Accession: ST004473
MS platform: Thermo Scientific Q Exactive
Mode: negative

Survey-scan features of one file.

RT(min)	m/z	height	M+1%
11.25	303.145	2.3e5	-
11.25	89.024	1.6e6	-
11.25	73.020	6.2e5	-
11.25	92.006	4.3e5	-
11.25	248.194	2.6e5	-
11.26	194.963	2.1e5	-
11.26	202.072	5.3e5	-
11.26	145.030	3.2e5	-
11.27	102.046	2.7e5	-
11.27	153.059	2.0e5	-
11.28	116.973	2.8e5	-
11.28	144.067	2.1e5	-
11.29	215.033	4.0e5	-
11.29	94.039	2.5e5	-
11.29	117.038	1.4e6	-
11.29	86.000	8.3e5	-
11.29	115.040	7.9e5	-
11.29	125.900	6.2e5	-
11.29	87.027	4.5e5	-
11.29	359.125	2.1e5	-
11.30	179.056	1.4e6	10
11.30	119.017	8.8e5	-
11.30	185.172	6.7e5	-
11.30	189.060	4.8e5	-
11.30	92.006	4.6e5	-
11.30	123.004	2.1e5	-
11.30	222.047	1.5e6	-
11.30	122.045	8.7e5	-
11.31	184.979	6.9e5	-
11.31	186.081	4.0e5	-
11.32	326.097	2.5e5	-
11.32	103.004	1.2e6	-
11.33	89.024	1.6e6	-
11.33	100.031	1.4e6	-
11.33	166.062	1.3e6	-
11.33	75.009	8.8e5	-
11.33	87.009	5.4e5	-
11.33	189.077	2.9e5	-
11.33	309.132	2.9e5	-
11.33	371.386	2.0e5	-
